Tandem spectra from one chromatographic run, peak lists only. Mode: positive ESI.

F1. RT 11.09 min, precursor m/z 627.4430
117.0922,45.0
157.1029,30.4
175.1320,36.0
186.1239,29.9
331.2092,37.4
351.2219,44.5
380.2428,39.2
389.2527,75.4
409.2677,53.1
438.2899,39.9
447.2919,97.7
467.3155,46.9
467.8087,32.5
496.3299,58.6
505.3364,70.7
563.3798,74.0
621.4186,100.0
624.0332,69.0

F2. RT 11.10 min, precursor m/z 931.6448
99.0793,1.5
117.0922,1.9
157.1239,2.3
175.1340,2.3
186.1216,2.3
389.2497,2.6
447.2956,2.9
505.3330,3.7
563.3810,3.9
621.4178,3.6
679.4591,5.2
680.4637,1.5
737.5050,4.3
795.5497,2.9
853.5919,2.5
911.6241,1.4
929.6495,1.8
931.6450,100.0

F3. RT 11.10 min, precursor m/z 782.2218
117.0910,69.4
175.1330,36.8
184.0737,100.0
186.1248,32.5
233.1751,31.8
409.2676,37.2
438.2903,45.3
438.7948,35.8
447.2940,47.3
467.3131,52.8
496.3338,60.8
525.3508,35.4
583.3928,33.1
612.4142,31.2
778.5446,42.4
780.0209,31.8
780.2706,35.9
780.5158,47.5

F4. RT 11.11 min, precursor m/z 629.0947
117.0915,1.1
371.2419,1.0
380.2484,1.2
389.2528,2.6
409.2679,2.3
409.7700,1.1
438.2874,2.6
438.7924,1.3
447.2953,3.3
467.3065,2.0
467.8123,1.0
496.3319,1.6
505.3360,2.7
525.3548,1.1
563.3782,2.3
621.4190,2.9
622.4208,1.1
629.0949,100.0

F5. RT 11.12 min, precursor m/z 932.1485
117.0911,2.2
175.1358,1.5
186.1239,2.1
233.1746,1.6
389.2500,1.8
447.2941,2.3
505.3339,3.0
563.3800,3.3
621.4157,3.6
679.4611,2.9
680.4656,1.8
737.4978,3.3
795.5450,2.7
796.5433,1.5
853.5891,2.1
929.6654,1.5
930.6397,1.8
932.1483,100.0

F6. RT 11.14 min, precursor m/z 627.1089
117.0914,42.0
313.2003,34.4
380.2460,43.0
389.2520,78.9
409.2676,57.4
438.2907,69.4
438.7911,37.4
447.2953,100.0
467.3094,70.0
467.8119,36.8
496.3258,43.0
496.8325,29.7
505.3350,75.6
525.3539,32.3
563.3779,75.7
621.4196,62.5
622.4246,38.3
624.0363,41.9

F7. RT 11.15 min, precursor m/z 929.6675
117.0913,67.9
157.1062,38.4
157.1217,47.6
175.1331,61.1
186.1245,59.1
233.1759,42.2
389.2514,53.0
447.2935,82.6
505.3364,75.3
563.3783,87.5
621.4209,100.0
622.4211,33.0
679.4614,95.6
737.5032,91.7
738.5029,34.4
795.5467,67.8
853.5869,58.2
929.6673,38.9

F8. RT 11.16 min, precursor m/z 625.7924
117.0920,14.3
351.2276,14.9
380.2469,30.4
389.2511,35.1
409.2670,31.7
438.2874,23.2
438.7898,15.8
447.2934,49.0
467.3100,22.7
467.8121,14.7
496.3310,19.7
505.3352,36.6
540.0087,14.2
563.3759,31.4
621.4187,29.8
622.0300,65.0
623.0323,100.0
624.0358,18.2

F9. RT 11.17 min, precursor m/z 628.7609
117.0914,0.9
331.2113,0.9
351.2264,1.1
371.2423,1.2
380.2457,1.6
389.2525,2.4
409.2681,2.2
409.7690,0.9
438.2868,1.9
447.2952,2.8
467.3101,2.1
496.3296,1.3
505.3365,2.5
525.3511,1.0
563.3781,2.4
621.4183,2.9
622.4238,0.9
628.7601,100.0

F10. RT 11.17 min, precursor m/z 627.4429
117.0921,32.0
175.1342,25.8
313.1977,33.5
331.2076,26.6
380.2453,43.3
389.2529,64.2
409.2664,54.9
409.7704,27.5
438.2894,68.9
438.7902,34.2
447.2927,100.0
467.3086,47.9
467.8130,33.5
496.3280,50.2
505.3353,66.4
563.3784,61.3
621.4184,71.5
622.4220,31.7

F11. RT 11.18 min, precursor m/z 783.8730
117.0912,4.5
175.1331,3.6
184.0717,5.9
186.1244,2.8
380.2477,3.9
409.2687,3.2
438.2943,3.7
447.2974,3.5
467.3111,4.6
496.3323,5.3
525.3490,5.6
554.3699,3.1
737.5124,3.3
780.2700,3.0
781.5207,3.5
781.8664,4.1
782.1977,4.0
783.8740,100.0

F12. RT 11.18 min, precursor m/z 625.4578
117.0925,4.4
313.1989,4.5
380.2469,7.5
389.2519,10.1
409.2686,9.3
438.2890,7.9
438.7927,5.7
447.2941,12.5
467.3093,7.5
467.8108,5.2
496.3309,5.7
496.8307,4.6
505.3364,9.9
540.0056,10.6
563.3777,7.8
621.4205,11.0
622.0304,100.0
623.0337,23.9

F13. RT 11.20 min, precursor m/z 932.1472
117.0916,1.9
157.1035,1.1
175.1334,1.7
186.1245,1.5
215.1448,1.2
389.2522,1.8
447.2936,3.1
505.3365,2.6
563.3776,2.3
621.4203,3.3
622.4276,1.2
679.4616,3.7
680.4670,1.3
737.5078,3.3
795.5468,2.3
853.5909,1.6
929.6699,1.2
932.1479,100.0

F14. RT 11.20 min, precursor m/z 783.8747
117.0915,3.3
184.0745,6.5
380.2476,3.1
389.2498,3.6
409.2684,5.2
409.7687,3.3
438.2894,5.1
438.7873,3.0
447.2943,4.1
467.3103,4.9
496.3269,4.9
505.3403,3.2
525.3525,5.2
583.3974,3.1
737.5052,3.5
780.5288,3.6
781.8658,4.3
783.8738,100.0

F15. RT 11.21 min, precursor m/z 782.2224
117.0901,73.6
175.1323,57.8
184.0760,83.1
186.1241,60.9
233.1743,54.2
409.2680,60.9
438.2885,81.4
447.2910,75.0
467.3096,100.0
496.3296,53.0
505.3350,63.7
525.3525,57.1
525.8469,59.5
554.8771,62.5
583.3963,53.8
780.0202,54.7
780.2776,65.7
780.5364,62.4

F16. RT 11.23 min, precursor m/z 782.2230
117.0915,71.8
175.1321,72.9
184.0753,100.0
186.1248,53.5
389.2567,46.4
409.2684,88.7
438.2911,63.0
447.2931,67.1
467.3095,87.5
496.3293,54.8
496.8347,54.9
525.3503,49.9
525.8507,46.5
554.3694,42.1
583.3928,41.3
679.4630,61.1
780.2670,66.9
780.5175,61.4

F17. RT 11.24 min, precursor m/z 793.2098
157.1220,5.3
175.1314,4.1
195.0040,6.0
233.1762,4.8
313.2001,3.8
380.7470,3.4
409.2726,3.7
423.2665,3.5
452.2910,3.7
467.3083,4.6
525.3514,3.4
670.4520,3.4
699.4747,3.4
790.5361,4.3
791.0296,7.5
791.2707,6.4
791.5279,10.7
793.2056,100.0

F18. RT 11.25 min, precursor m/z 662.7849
136.0592,6.5
409.2640,5.4
447.2896,4.9
467.3086,4.9
467.8093,4.5
505.3510,7.9
563.3774,7.5
628.4168,3.9
629.4389,4.8
659.1918,8.5
659.4561,4.6
660.4582,4.6
660.7903,5.9
662.7838,100.0

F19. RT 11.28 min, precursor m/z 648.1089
117.0903,2.6
313.2010,2.5
380.2480,2.2
389.2570,3.7
409.2678,2.5
438.2877,2.1
447.2954,4.8
467.3159,2.9
496.3386,2.4
505.3348,3.3
563.3681,2.7
621.4213,2.8
628.7496,7.5
629.0917,5.2
629.4288,2.1
629.7593,2.6
645.1095,3.1
648.1091,100.0

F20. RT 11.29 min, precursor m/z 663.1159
117.0902,3.0
186.1231,3.3
331.2144,2.8
351.2258,3.6
371.2430,3.0
389.2486,5.5
402.2615,3.0
447.2957,5.3
460.3076,3.2
489.3211,4.1
621.4216,3.4
660.4698,3.9
661.4432,6.1
663.1160,100.0

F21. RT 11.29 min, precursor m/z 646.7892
117.0912,55.1
175.1342,48.6
233.1762,38.6
380.2457,63.9
389.2494,56.9
409.2698,100.0
409.7676,57.7
438.2884,93.8
447.2972,86.2
467.3087,52.1
505.3279,72.7
554.3678,46.6
563.3747,67.2
621.4194,83.2
628.7633,59.7
629.1025,56.9
629.4299,49.6
644.7634,48.9

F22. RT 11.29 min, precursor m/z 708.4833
117.0926,9.7
157.1039,9.3
175.1320,7.2
190.9034,5.7
203.0529,12.6
309.2814,9.1
323.2939,6.2
389.2419,9.7
409.2679,5.9
641.4368,7.0
648.7642,7.2
688.9603,7.7
705.1497,6.5
706.1463,7.6
706.4717,26.3
706.7204,22.1
706.9644,16.1
708.4818,100.0

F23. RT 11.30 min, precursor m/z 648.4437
313.1985,1.4
351.2213,1.1
380.2436,1.5
380.7516,1.2
389.2513,2.4
409.2666,2.2
409.7726,1.5
438.2931,3.1
438.7881,1.5
447.2947,3.9
467.3149,1.7
496.3347,1.4
505.3354,3.1
554.3737,1.8
563.3747,2.5
621.4196,2.3
628.7707,1.3
648.4436,100.0

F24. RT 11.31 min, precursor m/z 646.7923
117.0934,44.8
371.2441,47.3
380.2486,70.0
389.2521,89.3
409.2679,76.9
409.7669,48.1
438.2892,87.2
438.7910,72.5
447.2942,95.6
467.3131,100.0
467.8116,52.5
496.3297,51.5
505.3361,59.9
525.3594,53.1
563.3777,76.0
621.4252,97.3
622.4229,39.7
628.7612,42.0

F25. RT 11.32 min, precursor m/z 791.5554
117.0936,33.8
157.1233,39.8
175.1345,45.1
184.0740,52.0
195.0001,31.8
206.1403,38.9
452.2841,37.8
496.3272,35.5
533.3270,35.1
787.8643,49.6
788.0300,38.0
788.5603,100.0
788.8656,40.9
789.0568,66.7
789.1967,61.8
789.5341,82.0
789.8701,52.0
790.0373,43.3

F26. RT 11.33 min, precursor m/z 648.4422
117.0921,2.0
371.2445,1.3
380.2514,2.2
380.7487,1.2
389.2540,2.4
409.2705,2.3
438.2903,3.2
438.7908,1.8
447.2943,3.7
467.3109,2.7
496.3281,1.5
496.8329,1.5
505.3383,2.6
525.3535,1.6
563.3773,2.6
621.4195,2.2
622.4251,1.3
648.4435,100.0

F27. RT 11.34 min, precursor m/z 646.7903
117.0918,45.8
331.2102,35.5
380.2485,84.5
389.2518,68.6
409.2669,60.0
409.7680,35.3
438.2895,64.2
438.7919,35.7
447.2932,100.0
467.3100,61.8
467.8092,35.4
496.3344,49.8
505.3354,80.8
506.3419,31.8
525.3536,40.2
563.3733,65.2
564.3807,34.4
621.4169,91.7

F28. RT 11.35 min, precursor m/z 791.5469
87.0448,59.4
99.0794,80.4
115.0764,68.0
117.0915,92.9
157.1220,57.5
184.0729,58.3
200.1212,76.3
389.2498,53.4
438.2830,53.0
467.3079,60.1
525.3501,84.2
533.3295,53.4
787.7835,54.9
788.5615,78.2
789.0670,100.0
789.2051,82.0
789.5546,86.5
791.5418,93.6

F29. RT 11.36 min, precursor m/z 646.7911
117.0915,34.6
313.1995,34.1
331.2090,33.0
351.2302,35.3
380.2473,49.4
389.2542,59.6
409.2684,72.3
438.2878,77.7
438.7906,30.1
447.2943,100.0
467.3095,49.1
467.8114,36.3
496.3307,48.4
496.8347,34.5
505.3369,76.2
525.3525,32.2
563.3760,66.3
621.4219,88.0

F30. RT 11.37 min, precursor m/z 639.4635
117.0900,43.4
175.1320,37.0
313.2008,39.4
331.2110,33.2
371.2423,34.0
380.2462,68.0
380.7462,33.4
389.2517,65.2
409.2672,100.0
438.2870,86.8
447.2939,85.4
467.3094,63.4
467.8106,31.9
496.3298,63.3
496.8333,37.6
505.3359,36.8
525.3494,45.1
563.3759,38.1

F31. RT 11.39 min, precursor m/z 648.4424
117.0909,1.2
351.2263,1.1
371.2429,1.0
380.2472,1.5
389.2523,2.4
409.2692,2.1
409.7722,1.3
438.2899,2.1
438.7911,1.0
447.2946,2.8
467.3104,2.3
496.3314,1.6
505.3390,2.5
525.3546,1.1
554.3745,1.0
563.3771,2.5
621.4222,2.3
648.4428,100.0

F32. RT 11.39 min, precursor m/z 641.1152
117.0918,57.7
175.1334,52.4
351.2267,40.7
380.2475,82.5
389.2520,89.7
409.2678,100.0
409.7704,44.2
438.2891,93.9
438.7865,42.3
447.2939,96.7
467.3099,80.0
467.8096,39.4
496.3302,52.5
496.8332,32.5
505.3339,77.1
554.3721,33.5
563.3792,62.4
621.4181,54.6

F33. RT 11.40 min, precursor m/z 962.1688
960.6659,100.0
962.1714,22.7

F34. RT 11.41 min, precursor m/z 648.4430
117.0919,1.1
313.1994,1.0
371.2415,1.1
380.2468,1.7
389.2525,2.0
409.2672,2.4
409.7697,1.0
438.2906,2.0
438.7910,1.3
447.2938,2.7
467.3105,2.1
467.8120,1.0
496.3312,1.4
505.3355,2.1
525.3521,1.1
563.3794,2.4
621.4205,2.1
648.4426,100.0

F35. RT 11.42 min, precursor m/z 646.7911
117.0911,36.8
175.1332,31.6
313.2016,31.6
380.2482,61.5
389.2533,63.5
409.2690,68.0
409.7693,32.3
438.2892,72.4
438.7918,33.2
447.2952,100.0
467.3098,81.3
467.8112,37.9
496.3336,54.7
505.3363,87.2
525.3527,43.1
563.3776,78.9
621.4188,87.0
622.4247,32.5

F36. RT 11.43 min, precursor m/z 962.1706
960.6669,100.0
962.1724,22.9

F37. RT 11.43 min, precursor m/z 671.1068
648.1085,73.2
648.4416,100.0
648.7767,59.1
649.1111,28.1
649.4444,12.6
649.7837,4.8
667.7915,9.0
669.4458,7.4

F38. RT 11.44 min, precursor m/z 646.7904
117.0909,27.2
331.2116,29.7
351.2271,30.1
380.2464,60.3
389.2530,76.7
409.2677,82.0
438.2895,88.5
438.7886,39.6
447.2946,100.0
467.3104,58.1
467.8111,33.5
496.3337,53.1
496.8327,36.9
505.3356,71.9
525.3528,35.6
563.3770,70.7
621.4205,77.8
622.4229,29.2

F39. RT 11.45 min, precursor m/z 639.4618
117.0917,37.5
313.1990,32.2
342.2234,27.1
380.2485,59.2
380.7480,38.7
389.2526,67.0
409.2670,90.5
409.7689,51.7
438.2889,100.0
438.7915,38.3
447.2907,80.3
467.3101,71.4
467.8128,29.8
496.3295,58.3
505.3358,49.9
525.3516,36.6
563.3772,30.7
621.4250,31.5

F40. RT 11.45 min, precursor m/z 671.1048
648.1070,96.9
648.4426,100.0
648.7781,69.3
649.1122,33.9
649.4391,11.1
649.7739,4.8
667.4567,9.2
667.7878,16.6
668.1271,17.0
669.4404,9.3

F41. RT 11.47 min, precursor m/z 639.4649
117.0916,34.1
175.1339,30.8
351.2273,43.4
371.2443,31.4
380.2461,68.8
389.2527,74.7
409.2678,85.5
409.7746,34.0
438.2895,100.0
438.7902,47.2
447.2955,89.6
467.3100,76.5
467.8128,42.9
496.3323,62.7
505.3357,50.0
525.3524,37.7
563.3778,30.5
621.4211,38.5

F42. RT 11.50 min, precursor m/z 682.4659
132.1020,3.7
380.2433,3.3
389.2520,4.3
431.2875,3.1
447.2993,5.5
489.3225,5.0
496.3177,3.1
563.3827,3.4
648.1075,5.1
678.7930,4.5
679.1328,16.3
679.4659,36.0
679.8033,26.1
680.1384,10.2
680.4639,15.5
680.7924,4.1
680.8179,5.1
682.4645,100.0

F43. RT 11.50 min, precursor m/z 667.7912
380.2468,4.6
389.2566,4.2
438.2876,3.8
447.2854,3.2
554.3689,2.9
563.3895,4.2
648.1067,49.0
648.4433,51.8
648.6301,3.8
648.7755,30.3
649.1072,18.0
649.4407,3.9
664.7872,3.6
665.1255,7.0
665.4712,4.0
665.7958,3.9
666.1235,4.3
667.7892,100.0

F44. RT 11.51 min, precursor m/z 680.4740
175.1350,9.1
186.1259,10.3
313.2011,11.6
351.2214,9.2
389.2521,15.9
447.2999,8.3
467.3212,9.3
505.3299,11.4
563.3783,11.9
677.2787,10.2
677.4555,88.8
677.7035,100.0
677.9584,65.4
678.2092,43.3
678.4199,11.6
678.4621,33.0
678.7125,21.7
678.7914,41.8

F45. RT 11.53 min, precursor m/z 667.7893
389.2465,3.2
409.2657,3.5
438.2922,3.2
447.2936,3.3
467.3099,2.9
496.3329,3.2
505.3387,4.0
563.3719,2.9
621.4188,2.9
648.1089,14.9
648.4434,21.1
648.7766,10.4
649.1095,5.4
649.4526,2.9
664.7963,4.3
665.1257,3.1
665.4577,3.9
667.7897,100.0

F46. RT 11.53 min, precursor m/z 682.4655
117.0897,2.7
322.2115,2.7
365.1390,2.6
371.2454,4.5
389.2524,5.0
438.2874,5.1
447.2908,5.1
505.3396,4.9
621.4176,3.0
678.9539,3.5
679.1286,19.0
679.4650,34.6
679.8004,25.1
679.9590,3.3
680.1400,15.4
680.4644,6.4
680.8056,3.3
682.4662,100.0

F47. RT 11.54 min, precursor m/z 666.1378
186.1271,18.5
371.2363,16.5
380.2523,29.0
389.2564,19.8
409.2676,40.4
409.7701,19.7
438.2944,18.9
447.2989,36.2
467.3054,20.7
496.3301,27.8
505.3326,30.8
525.3447,22.2
563.3687,20.8
621.4242,29.0
648.1089,100.0
648.4402,49.3
648.6349,19.0
648.7597,17.6

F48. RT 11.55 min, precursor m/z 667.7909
351.2267,2.1
380.2450,2.6
389.2496,3.4
409.2671,3.5
438.2911,3.1
447.2960,4.0
467.3092,2.2
496.3321,2.3
496.8338,1.8
505.3380,2.5
563.3780,2.6
621.4241,3.1
648.1075,6.3
648.4457,4.6
648.7805,3.1
664.7902,2.0
665.1249,3.2
667.7907,100.0

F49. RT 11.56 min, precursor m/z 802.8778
115.0763,9.6
175.1321,4.2
185.1177,4.1
309.2876,4.4
409.2615,4.9
438.2887,4.2
447.2937,4.3
467.3084,4.5
639.4976,8.1
758.2547,4.8
783.5400,7.2
783.8721,4.0
784.2082,4.5
799.8792,4.1
800.5374,7.1
800.8742,4.1
801.2069,4.5
802.8823,100.0

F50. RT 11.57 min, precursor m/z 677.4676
117.0916,100.0
186.1232,67.4
409.2709,74.0
429.2857,43.6
430.2793,42.7
438.2904,63.9
447.2890,52.8
460.3019,48.0
467.3042,49.8
496.3305,66.1
505.3397,96.0
518.8563,38.3
621.4283,37.0
674.2065,37.4
674.4539,61.2
675.1151,46.7
675.4525,53.7
675.8260,41.4

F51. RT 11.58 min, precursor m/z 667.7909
117.0917,1.5
380.2473,2.4
389.2519,3.0
409.2683,3.5
409.7723,1.5
438.2899,4.0
447.2951,3.2
467.3103,3.4
467.8092,1.5
496.3329,2.9
496.8379,1.4
505.3339,2.4
525.3539,1.9
563.3728,2.7
621.4241,3.1
648.1109,1.6
665.1260,1.4
667.7903,100.0

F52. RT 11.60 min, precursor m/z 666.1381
117.0910,39.6
175.1345,29.2
351.2280,34.0
371.2399,31.0
380.2472,64.6
389.2517,75.7
409.2686,65.3
438.2879,66.0
438.7919,37.6
447.2933,100.0
467.3082,69.0
467.8130,46.8
496.3335,60.2
496.8327,34.9
505.3370,84.3
525.3535,56.2
563.3787,54.1
621.4215,80.8

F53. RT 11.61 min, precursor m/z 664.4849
117.0921,32.7
313.2018,34.5
351.2280,39.9
371.2414,34.2
380.2467,67.9
389.2528,75.7
409.2675,100.0
409.7697,41.7
438.2896,86.1
438.7906,47.6
447.2932,99.5
467.3102,88.1
467.8147,42.4
496.3274,54.6
505.3364,97.2
525.3525,36.8
563.3792,57.8
621.4202,83.6

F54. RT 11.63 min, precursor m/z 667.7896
117.0909,1.0
351.2262,1.1
371.2423,1.1
380.2476,1.9
389.2524,2.5
409.2684,2.8
409.7699,1.3
438.2898,2.9
438.7897,1.2
447.2943,2.7
467.3120,2.6
467.8120,1.2
496.3309,2.3
505.3355,2.2
525.3510,1.4
563.3793,2.1
621.4216,2.4
667.7900,100.0

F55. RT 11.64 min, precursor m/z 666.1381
117.0918,46.9
175.1335,34.8
313.2002,34.1
351.2253,37.1
380.2464,52.6
389.2517,77.2
409.2686,85.8
409.7687,40.0
438.2890,100.0
447.2943,93.5
467.3089,72.5
467.8115,40.4
496.3277,53.8
505.3373,71.7
525.3538,48.6
525.8547,31.9
563.3762,53.9
621.4200,80.3

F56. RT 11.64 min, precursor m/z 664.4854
117.0916,50.3
313.1997,39.4
380.2482,75.8
389.2527,73.1
409.2691,100.0
409.7695,39.1
438.2888,93.2
438.7920,45.0
447.2944,90.1
467.3102,94.5
467.8119,51.2
496.3303,72.0
496.8357,43.9
505.3361,67.2
525.3511,56.7
525.8533,38.0
563.3802,78.7
621.4210,86.0

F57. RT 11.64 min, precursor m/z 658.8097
117.0916,54.5
157.1037,31.7
186.1252,32.2
351.2240,36.3
380.2476,73.1
389.2538,75.8
409.2678,82.9
438.2863,98.7
438.7901,52.1
447.2940,80.0
467.3107,100.0
467.8111,42.8
496.3271,75.6
505.3366,51.2
525.3502,42.4
554.3734,29.9
563.3768,50.9
621.4191,42.8

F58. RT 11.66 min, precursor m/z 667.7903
117.0914,1.3
351.2252,0.9
380.2459,1.9
389.2530,2.0
409.2696,2.7
409.7673,1.1
438.2886,3.1
438.7917,1.3
447.2949,2.7
467.3098,2.5
467.8109,1.2
496.3305,1.6
496.8328,0.9
505.3349,1.9
525.3522,1.4
563.3786,2.0
621.4204,2.3
667.7899,100.0

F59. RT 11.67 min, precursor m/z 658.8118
117.0914,46.8
175.1326,33.2
351.2243,34.0
371.2423,29.1
380.2484,72.0
389.2515,66.4
409.2683,88.0
409.7682,41.9
438.2907,97.8
438.7899,51.2
447.2946,77.1
467.3106,100.0
467.8129,33.8
496.3305,71.1
496.8354,33.4
505.3372,44.1
525.3521,46.2
563.3777,30.5

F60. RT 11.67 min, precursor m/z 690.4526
667.4548,72.6
667.7884,100.0
668.1241,78.5
668.4566,30.5
668.7927,10.1
688.4705,13.0
688.7129,9.0

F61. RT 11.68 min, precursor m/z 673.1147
117.0909,33.1
157.1230,29.0
371.2199,16.8
389.2525,20.3
447.2938,16.8
505.3386,15.4
563.3726,16.6
668.1404,16.2
668.4417,22.3
669.1240,33.5
669.4631,81.5
669.7720,23.3
670.1313,23.9
670.4852,67.7
670.9803,79.9
671.4733,43.8
671.5524,22.9
673.1151,100.0

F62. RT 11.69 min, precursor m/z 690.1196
667.4537,87.1
667.7901,100.0
668.1242,67.3
668.4567,28.8
668.7897,11.4
669.1270,4.8
686.8024,4.0
687.1335,5.8
687.4731,4.4
688.4592,9.2

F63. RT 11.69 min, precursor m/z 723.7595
667.4551,100.0
667.7895,91.0
668.1241,58.8
668.4584,26.7
668.7915,6.7

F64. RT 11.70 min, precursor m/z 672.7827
117.0896,5.1
174.0773,4.2
389.2545,5.7
563.3767,7.0
575.5078,5.1
621.4186,4.7
667.7838,5.7
668.1324,8.0
668.4530,5.5
668.7947,36.7
669.1291,100.0
669.4559,27.0
669.7938,8.8
670.1320,5.8
670.4772,23.8
670.7901,6.3
670.9829,24.5
672.7783,17.5

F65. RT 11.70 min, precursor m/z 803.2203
115.0731,3.5
186.1241,3.1
380.2516,3.2
409.2729,3.5
447.2953,5.2
467.3111,6.3
496.3374,3.6
525.3484,4.7
554.3734,4.0
667.4651,4.4
667.7900,7.6
668.1255,4.5
795.5540,3.3
800.5426,3.1
800.8787,4.3
801.1981,5.3
801.5389,5.7
803.2217,100.0

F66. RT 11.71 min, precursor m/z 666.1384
117.0919,44.8
186.1243,37.2
351.2273,33.8
371.2429,33.2
380.2469,71.8
389.2511,83.9
409.2687,98.5
438.2891,97.8
438.7919,44.8
447.2946,100.0
467.3091,89.5
496.3304,74.0
496.8347,38.6
505.3344,72.3
525.3525,55.5
554.3732,33.5
563.3784,65.5
621.4224,97.9

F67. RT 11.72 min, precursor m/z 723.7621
667.4548,96.4
667.7894,100.0
668.1249,62.3
668.4569,30.4
668.7902,8.1
721.4825,7.9
722.0102,4.7

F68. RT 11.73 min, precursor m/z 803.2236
117.0933,3.5
351.2254,4.1
380.2407,3.4
409.2708,5.2
438.2876,6.6
467.3047,4.9
496.3290,8.0
505.3369,4.6
525.8477,4.1
554.3717,3.5
583.3939,4.6
667.4516,4.3
667.7830,6.2
783.8787,3.5
800.8665,6.5
801.2122,4.9
801.5450,8.9
803.2201,100.0

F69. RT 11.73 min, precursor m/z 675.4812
99.0798,15.7
175.1381,16.0
409.2670,19.0
563.3895,19.6
621.4162,17.3
672.7830,73.3
673.1160,74.3
673.4489,100.0
673.7003,67.3
673.7888,32.7
673.9489,26.3

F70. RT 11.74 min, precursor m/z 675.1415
117.0918,28.3
309.2676,16.5
313.1996,21.8
342.2229,16.5
389.2531,28.9
447.2975,16.3
505.3295,21.6
563.3777,17.6
621.4254,18.4
671.4527,24.6
672.7833,100.0
673.1164,98.9
673.4472,94.9
673.5562,24.6

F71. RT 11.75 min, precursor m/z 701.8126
117.0936,4.6
132.1033,4.3
380.2531,4.4
438.2857,6.2
496.3372,3.5
505.3356,3.8
563.3786,3.6
621.4214,6.2
667.4478,3.8
667.7872,7.3
668.4633,3.2
679.4537,4.2
699.2119,3.8
699.4675,11.9
699.7119,4.1
699.9679,6.3
700.1497,3.2
701.8135,100.0

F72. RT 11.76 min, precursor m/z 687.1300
667.4547,95.6
667.7889,100.0
668.1270,48.2
668.4608,24.8
668.7980,10.8
684.4537,9.7
684.7048,7.7
684.9612,5.9
685.4391,85.3
687.1367,55.0

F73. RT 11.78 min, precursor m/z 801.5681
115.0739,58.6
186.1242,73.0
380.2455,63.0
409.2684,77.2
438.2811,60.9
438.7927,56.5
447.2959,100.0
467.3143,74.8
496.3285,69.7
505.3444,60.6
525.3529,67.9
525.8528,57.4
554.3724,88.3
554.8704,52.0
583.3950,54.0
679.4647,62.8
737.5081,73.0
798.2065,56.5

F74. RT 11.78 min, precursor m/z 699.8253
175.1315,67.7
371.2377,59.9
389.2465,90.1
438.2889,79.6
447.2899,68.4
467.3059,75.0
489.3191,75.0
496.3332,65.8
505.3304,66.4
598.4941,71.1
599.4982,55.3
667.4536,59.2
679.4608,100.0
680.4632,76.3
696.2549,56.6
696.4520,67.1

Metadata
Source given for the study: food metagenome
Acquired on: maXis
Run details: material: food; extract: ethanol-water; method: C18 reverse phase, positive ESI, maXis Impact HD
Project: GFOP - Food - Plate1-26;28
